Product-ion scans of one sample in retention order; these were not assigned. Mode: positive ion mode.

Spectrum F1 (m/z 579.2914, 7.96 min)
Ion m/z	intensity [%]
301.1397	100
579.2994	16

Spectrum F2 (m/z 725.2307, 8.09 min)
Ion m/z	intensity [%]
59.0624	13
335.1274	6
608.3929	5
664.4510	39
664.4778	5
665.4492	7
665.4607	5
665.4865	13
725.2205	100

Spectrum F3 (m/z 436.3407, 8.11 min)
Ion m/z	intensity [%]
149.0221	54
167.0272	4
167.0363	3
261.1659	4
279.1562	14
377.1358	20
391.2806	74
391.3057	3
436.3346	100

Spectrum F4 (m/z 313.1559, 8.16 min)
Ion m/z	intensity [%]
91.0555	70
121.0311	2
149.0230	100
205.0848	35
239.0645	3
239.0848	3
271.9414	4
296.1961	2
296.2204	3

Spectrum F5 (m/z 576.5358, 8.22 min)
Ion m/z	intensity [%]
149.0210	9
150.0370	3
205.0824	4
206.0913	8
207.0905	5
279.1565	11
280.1584	14
281.1687	10
439.1222	2
576.5328	100

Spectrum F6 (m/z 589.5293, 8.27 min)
Ion m/z	intensity [%]
59.0664	18
59.0712	10
589.5363	100

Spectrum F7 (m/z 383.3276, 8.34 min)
Ion m/z	intensity [%]
301.1396	100
383.3300	91

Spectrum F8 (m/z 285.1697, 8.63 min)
Ion m/z	intensity [%]
138.9682	2
155.0308	17
165.0033	4
181.0137	10
201.1241	3
226.9901	3
229.1044	9
267.1962	3
268.1233	2
285.1669	100

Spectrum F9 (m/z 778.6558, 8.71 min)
Ion m/z	intensity [%]
221.0496	11
237.0429	3
473.3234	22
491.3415	6
579.5334	6
725.6086	9
743.6194	90
760.6459	6
761.6208	11
778.6567	100

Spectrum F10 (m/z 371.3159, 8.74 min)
Ion m/z	intensity [%]
59.0623	33
111.0461	12
129.0527	34
147.0661	11
166.9508	24
266.9860	25
268.9778	100
310.9171	11
355.2180	11
371.3199	59

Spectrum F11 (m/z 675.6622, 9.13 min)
Ion m/z	intensity [%]
360.3515	18
640.6243	100
658.6345	2
675.6619	16

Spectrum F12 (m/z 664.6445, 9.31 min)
Ion m/z	intensity [%]
439.2082	1
440.2068	2
495.2623	2
496.2645	6
551.3406	1
552.3293	7
607.3884	1
608.3917	12
629.5284	1
664.6464	100

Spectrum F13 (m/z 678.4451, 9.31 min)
Ion m/z	intensity [%]
360.3530	3
361.3551	7
362.3557	8
363.3586	3
580.5375	7
641.6215	7
642.6311	34
643.6354	100
661.4587	4
661.6548	5

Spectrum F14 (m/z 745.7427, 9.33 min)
Ion m/z	intensity [%]
88.0715	6
88.0789	46
88.1115	100
680.5970	9
680.6393	60
685.4568	17

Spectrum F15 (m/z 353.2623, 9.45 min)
Ion m/z	intensity [%]
74.0975	38
75.1003	11
98.9817	3
232.9174	6
232.9964	2
261.0408	2
292.9135	2
292.9301	2
316.9072	2
353.2627	100

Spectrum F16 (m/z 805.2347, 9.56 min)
Ion m/z	intensity [%]
281.0535	10
371.0923	10
372.1096	11
413.2641	14
414.2647	25
500.6854	100
501.6934	74
612.8741	34
612.8942	32
613.8890	56

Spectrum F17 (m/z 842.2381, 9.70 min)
Ion m/z	intensity [%]
281.0530	18
341.0153	9
355.0681	37
356.0716	10
371.1023	39
372.1002	18
373.1015	9
429.0899	18
445.1144	15
842.2425	100

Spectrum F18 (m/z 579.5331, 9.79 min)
Ion m/z	intensity [%]
301.1412	100
579.5337	26

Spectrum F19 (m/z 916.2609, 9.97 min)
Ion m/z	intensity [%]
281.0526	11
341.0177	10
355.0695	29
356.0695	8
371.1043	28
372.1026	10
429.0870	12
445.1196	15
446.1197	7
916.2642	100

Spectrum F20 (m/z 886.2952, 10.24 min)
Ion m/z	intensity [%]
580.8280	4
581.8339	44
582.8369	4
612.8835	2
613.8898	24
614.8945	2
886.2935	100

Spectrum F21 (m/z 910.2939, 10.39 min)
Ion m/z	intensity [%]
605.8393	10
606.8454	13
607.8491	11
608.8569	9
609.8645	8
610.8695	5
611.8782	5
612.8793	3
613.8867	1
910.2988	100

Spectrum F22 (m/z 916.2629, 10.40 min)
Ion m/z	intensity [%]
610.8708	11
611.8776	100
612.8845	92
613.8899	41
614.8920	5
913.4147	3

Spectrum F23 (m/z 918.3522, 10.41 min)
Ion m/z	intensity [%]
611.9359	3
612.8844	24
613.8897	83
614.8978	24
615.8953	2
915.4198	3
918.3488	100

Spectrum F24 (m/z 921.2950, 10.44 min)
Ion m/z	intensity [%]
612.8842	1
613.8902	3
614.8950	11
615.8981	17
616.9010	15
617.9049	1
632.8553	1
633.8611	1
918.3672	1
921.3021	100

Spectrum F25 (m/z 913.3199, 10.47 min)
Ion m/z	intensity [%]
607.8535	4
608.8593	35
609.8661	40
610.8727	35
611.8788	24
612.8843	15
613.8901	7
614.8951	1
910.4089	1
913.3206	100

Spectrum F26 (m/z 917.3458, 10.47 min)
Ion m/z	intensity [%]
610.8860	3
611.8801	24
612.8845	88
613.8907	66
614.8969	16
914.4219	4
917.3436	100

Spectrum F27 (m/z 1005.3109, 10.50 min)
Ion m/z	intensity [%]
920.2892	13
922.3165	2
923.3057	84
961.3043	2
1005.3071	100

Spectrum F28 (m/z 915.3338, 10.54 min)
Ion m/z	intensity [%]
609.8649	2
610.8714	23
611.8768	25
612.8824	16
613.8899	5
614.8975	1
915.3320	100

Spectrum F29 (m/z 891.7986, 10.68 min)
Ion m/z	intensity [%]
592.5383	6
603.5300	4
604.5516	2
721.4691	3
743.4644	3
831.5110	3
873.8676	2
873.9095	5
874.8540	2
891.8041	100

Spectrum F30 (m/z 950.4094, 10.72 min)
Ion m/z	intensity [%]
612.8860	2
613.8887	18
614.8909	1
644.9399	3
645.9465	34
646.9485	3
950.4070	100

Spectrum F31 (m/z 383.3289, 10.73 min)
Ion m/z	intensity [%]
301.1400	100
383.3290	56

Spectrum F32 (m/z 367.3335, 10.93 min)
Ion m/z	intensity [%]
88.1130	100
89.1167	31
322.3105	3
367.3354	20

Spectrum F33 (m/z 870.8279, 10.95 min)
Ion m/z	intensity [%]
579.5432	1
580.5379	11
581.5414	24
582.5438	33
583.5498	19
870.8297	100

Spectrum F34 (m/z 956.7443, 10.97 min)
Ion m/z	intensity [%]
599.5135	3
659.6149	6
871.7729	77
874.7898	3
912.7659	3
956.7461	100

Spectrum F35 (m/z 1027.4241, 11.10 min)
Ion m/z	intensity [%]
616.9277	2
633.9341	8
634.9341	65
635.9360	9
760.0134	12
1027.4249	100

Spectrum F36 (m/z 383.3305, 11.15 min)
Ion m/z	intensity [%]
102.1273	2
301.1404	100
383.3300	86

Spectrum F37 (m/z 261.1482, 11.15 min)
Ion m/z	intensity [%]
98.9752	100
99.9804	13
140.0023	23
160.0347	16
160.0454	16
201.0729	37

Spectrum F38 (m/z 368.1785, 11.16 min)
Ion m/z	intensity [%]
88.1123	100
89.1159	46
90.1200	7
161.1301	4
199.9626	4
281.0995	5
368.1774	7

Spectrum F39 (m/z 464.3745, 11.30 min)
Ion m/z	intensity [%]
74.0978	80
149.0256	5
223.0607	6
343.0153	10
379.0155	5
429.0921	12
431.0816	7
431.0954	5
447.1177	8
464.3784	100

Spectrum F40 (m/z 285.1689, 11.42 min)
Ion m/z	intensity [%]
155.0306	15
165.0004	7
181.0142	17
199.0255	3
201.1194	5
226.9968	12
227.0078	3
229.0959	7
267.1918	4
285.1662	100

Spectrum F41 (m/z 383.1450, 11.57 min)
Ion m/z	intensity [%]
301.1405	100
383.1443	11

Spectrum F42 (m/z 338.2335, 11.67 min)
Ion m/z	intensity [%]
59.0627	100
60.0652	17
60.0834	24
88.1136	4
149.0218	5
256.2671	2
277.9529	3
279.1580	6
303.3090	3
321.3162	9

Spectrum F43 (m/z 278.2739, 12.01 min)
Ion m/z	intensity [%]
98.9758	27
104.9932	4
121.0288	2
149.0231	100
158.0124	67
205.0862	47
218.0332	5
218.0679	13
243.1212	2
261.2431	2

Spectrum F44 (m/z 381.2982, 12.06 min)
Ion m/z	intensity [%]
60.0832	3
102.1282	100
103.1311	39
149.0231	2

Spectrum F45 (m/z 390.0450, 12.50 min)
Ion m/z	intensity [%]
149.0241	37
264.0358	36
271.9387	18
276.8989	51
294.9060	100
312.9359	20
329.9376	20
348.9909	21
355.0711	84
355.2722	21

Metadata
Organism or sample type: Mus musculus
Strain: C57BL/6
Material: lipid standards
Run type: standard
Title: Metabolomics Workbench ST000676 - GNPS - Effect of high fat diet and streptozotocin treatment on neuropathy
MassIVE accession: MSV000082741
